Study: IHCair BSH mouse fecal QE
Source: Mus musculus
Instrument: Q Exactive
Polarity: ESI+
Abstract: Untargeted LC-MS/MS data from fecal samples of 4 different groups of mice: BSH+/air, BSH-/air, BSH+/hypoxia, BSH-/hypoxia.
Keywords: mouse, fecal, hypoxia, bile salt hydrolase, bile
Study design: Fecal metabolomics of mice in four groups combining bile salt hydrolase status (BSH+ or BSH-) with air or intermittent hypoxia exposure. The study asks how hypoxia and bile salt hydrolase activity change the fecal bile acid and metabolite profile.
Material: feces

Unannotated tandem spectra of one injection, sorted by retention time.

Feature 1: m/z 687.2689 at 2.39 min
strong (>30%): 343.166
medium (5-30%): 344.174 438.203 464.218 466.234 563.287 589.302 687.269
weak (<5%): 86.097 164.071 180.102 299.140 301.155 450.204 465.227 467.241

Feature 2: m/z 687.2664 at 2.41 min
strong (>30%): 343.166
medium (5-30%): 344.174 438.203 464.217 466.234 563.286 589.302 687.265
weak (<5%): 86.097 164.071 180.102 299.139 301.155 439.209 465.227 467.242 587.289 669.263

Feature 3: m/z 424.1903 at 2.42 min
strong (>30%): 180.102 303.171
medium (5-30%): 124.076

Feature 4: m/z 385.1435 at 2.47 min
strong (>30%): 180.102 303.171
medium (5-30%): 124.076

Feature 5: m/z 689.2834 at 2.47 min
strong (>30%): 343.165 344.173 689.286
medium (5-30%): 86.097 91.944 180.102 182.082 213.123 300.908 301.153 303.170 359.160 389.706 466.232 565.303 591.316

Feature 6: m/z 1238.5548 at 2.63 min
strong (>30%): 335.237 460.252 478.263 514.284 531.310
medium (5-30%): 126.022 208.064 253.159 317.228 353.247 378.174 496.273 594.241 611.268
weak (<5%): 209.132 227.143 235.149 352.160

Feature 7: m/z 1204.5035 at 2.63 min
strong (>30%): 335.237 460.252 478.263 514.284
medium (5-30%): 126.022 208.064 227.143 253.160 317.227 353.247 496.273 531.312
weak (<5%): 199.149 209.133 229.159 235.149 378.174 594.241

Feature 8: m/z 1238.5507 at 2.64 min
strong (>30%): 335.237 460.252 478.263 514.284 531.310
medium (5-30%): 126.022 208.064 317.226 353.249 378.176 496.272 611.264
weak (<5%): 227.143 235.148 253.159 352.159 460.317 594.240

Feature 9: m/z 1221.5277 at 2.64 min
strong (>30%): 335.238 460.252 478.263 514.284 531.312
medium (5-30%): 126.022 208.064 227.144 253.159 317.226 353.248 378.174 496.273
weak (<5%): 86.097 235.148 594.240 611.264 1027.567

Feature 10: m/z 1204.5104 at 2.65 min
strong (>30%): 335.238 460.252 478.263
medium (5-30%): 126.022 208.065 253.159 317.229 353.249 378.175 496.273 514.285 531.309
weak (<5%): 91.885 227.144 235.150 243.177 335.276 381.399

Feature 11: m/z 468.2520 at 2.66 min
strong (>30%): 344.174 468.250
medium (5-30%): 285.160 343.166
weak (<5%): 271.145

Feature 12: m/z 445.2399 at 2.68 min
strong (>30%): 137.060 250.144 267.171 320.113 445.239
medium (5-30%): 179.070 232.097 249.161 290.102 302.103 409.275
weak (<5%): 86.097 124.076 157.101 258.075 262.108 322.129 427.283

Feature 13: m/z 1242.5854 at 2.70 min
strong (>30%): 337.253 462.268
medium (5-30%): 126.022 208.064 209.133 227.143 319.242 480.278 498.289 516.301 533.326
weak (<5%): 159.117 199.149 213.164 227.179 613.286

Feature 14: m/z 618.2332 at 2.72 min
strong (>30%): 148.004 395.256 484.250 502.260 520.271
medium (5-30%): 337.252 359.235 377.246 413.266 465.270 538.281
weak (<5%): 319.241 338.256 467.272 483.278

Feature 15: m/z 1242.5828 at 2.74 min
strong (>30%): 337.253 462.268
medium (5-30%): 126.022 209.133 227.143 319.243 480.278 498.289 516.299 533.325
weak (<5%): 199.149 208.064 213.164 227.178 613.285

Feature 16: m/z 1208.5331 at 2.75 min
strong (>30%): 337.253 462.268
medium (5-30%): 126.022 208.064 209.133 227.144 319.242 480.278 498.290 516.299
weak (<5%): 159.117 199.148 213.164 227.179 241.195 533.327

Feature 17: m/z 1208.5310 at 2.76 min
strong (>30%): 337.253 462.268
medium (5-30%): 126.022 208.064 209.133 227.143 319.242 480.278 498.289 516.300
weak (<5%): 185.133 199.148 213.164 225.164 227.179 241.195 533.329

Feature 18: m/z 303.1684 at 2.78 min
strong (>30%): 180.102 257.129
medium (5-30%): 124.076 229.134 285.124
weak (<5%): 138.091 243.113 303.170

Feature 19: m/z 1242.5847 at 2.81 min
strong (>30%): 337.253 462.267 480.278
medium (5-30%): 126.022 209.133 227.144 319.243 498.288 533.327
weak (<5%): 145.101 199.148 208.064 213.165 227.180 462.202 516.297 613.284 786.798

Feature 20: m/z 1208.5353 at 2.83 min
strong (>30%): 337.252 462.268 480.280
medium (5-30%): 126.022 209.132 227.143 319.245 343.167 498.289 533.319 674.337
weak (<5%): 91.886 383.671 465.938 509.862 550.859 868.881 1178.250

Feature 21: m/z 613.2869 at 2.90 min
strong (>30%): 337.253 365.148 462.268 480.278
medium (5-30%): 126.022 159.117 199.148 202.084 208.064 209.133 227.143 313.153 319.242 321.158 490.232 498.289 516.299
weak (<5%): 213.164

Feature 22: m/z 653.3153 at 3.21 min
strong (>30%): 502.299 520.310
medium (5-30%): 97.101 126.022 250.111 279.211 377.285 395.294 538.319 556.331
weak (<5%): 125.097 171.117 251.179 253.196 269.190 295.206 450.268 573.356

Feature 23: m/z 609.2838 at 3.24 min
strong (>30%): 180.102 303.171 335.237 476.284
medium (5-30%): 124.043 124.076 209.134 227.143 235.149 301.155 317.150 317.226 353.249 458.273 484.245 494.293 512.306
weak (<5%): 181.106

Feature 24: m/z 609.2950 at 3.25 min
strong (>30%): 180.102 303.171 335.238 476.284
medium (5-30%): 124.043 124.076 227.144 317.150 317.227 458.274 484.242 494.294 512.304
weak (<5%): 181.106 235.149 253.160 301.156 353.250

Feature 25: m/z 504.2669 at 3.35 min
strong (>30%): 148.004 353.248 371.259 389.269 407.280 486.265
medium (5-30%): 145.101 211.148 213.164 235.148 243.138 245.153 253.160 271.171 307.242 317.226 335.238
weak (<5%): 159.117

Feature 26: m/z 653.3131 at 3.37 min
strong (>30%): 502.299 520.311
medium (5-30%): 126.022 171.117 251.179 253.195 267.210 279.212 321.257 349.290 377.285 395.295 538.320 556.329
weak (<5%): 145.101 159.117 180.102 239.179

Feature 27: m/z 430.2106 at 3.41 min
strong (>30%): 165.091
medium (5-30%): 123.117 166.095 167.097 278.122
weak (<5%): 95.086 109.101 126.022 128.018 137.096 151.112 276.127 277.129

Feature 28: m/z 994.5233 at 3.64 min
strong (>30%): 355.264 373.274
medium (5-30%): 337.253 408.311
weak (<5%): 213.164 227.180 241.195 245.154 313.217 319.242 391.284 426.322

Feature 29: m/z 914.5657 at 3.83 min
strong (>30%): 355.264 373.274
medium (5-30%): 247.170 337.255 391.284 408.312
weak (<5%): 106.899 159.118 181.010 233.093 241.194 561.624 573.772 797.303

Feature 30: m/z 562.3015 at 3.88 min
strong (>30%): 429.301 482.348
medium (5-30%): 75.027 319.243 337.253 365.285 383.295 411.290 428.299 446.309
weak (<5%): 92.053 145.101 159.117 174.095 209.132 213.164 243.175 464.324

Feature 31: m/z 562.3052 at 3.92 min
strong (>30%): 429.301 482.348
medium (5-30%): 75.027 365.284 383.295 411.290 428.299
weak (<5%): 95.086 121.102 145.101 213.164 229.159 243.173 319.241 337.252 393.280 446.309 464.331

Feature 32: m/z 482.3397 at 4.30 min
strong (>30%): 75.027
medium (5-30%): 92.053 159.117 337.252 411.292 428.299 429.300 434.327 446.309 464.323
weak (<5%): 121.102 147.117 161.133 199.149 319.243 393.280 398.308 416.317

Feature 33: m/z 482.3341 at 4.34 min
strong (>30%): 75.027
medium (5-30%): 92.053 108.048 337.252 382.311 411.289 428.299 434.326 446.309 464.321
weak (<5%): 145.101 147.117 157.101 161.132 173.133 319.244 416.315 429.303

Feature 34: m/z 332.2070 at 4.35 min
strong (>30%): 113.060 114.063
medium (5-30%): 203.108 204.111
weak (<5%): 107.958 126.022 204.958 244.141 244.178 279.199

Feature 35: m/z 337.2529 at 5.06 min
strong (>30%): 319.243 337.256
medium (5-30%): 81.070 95.086 107.086 131.086 143.086 145.101 199.149 209.133 213.164 223.149 225.165 227.144 237.164 255.174 293.227 309.259

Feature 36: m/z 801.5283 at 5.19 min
strong (>30%): 411.251 413.266
medium (5-30%): 412.255

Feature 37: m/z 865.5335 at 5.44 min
strong (>30%): 80.948 437.264 473.241
weak (<5%): 415.284

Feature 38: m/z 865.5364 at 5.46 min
strong (>30%): 80.948 437.264 473.241
weak (<5%): 142.938 415.281

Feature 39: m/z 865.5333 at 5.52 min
strong (>30%): 80.948 437.264 473.241
medium (5-30%): 82.945 435.249 475.240
weak (<5%): 413.267 415.281 473.319 474.243

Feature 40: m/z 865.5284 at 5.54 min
strong (>30%): 80.948 82.945 437.264 473.237
medium (5-30%): 413.266 415.279 435.249 436.252 465.683 471.220 473.323 474.243 475.240
weak (<5%): 99.018 220.984 396.205 509.098

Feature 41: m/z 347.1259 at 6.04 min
strong (>30%): 347.125
medium (5-30%): 80.948 90.977
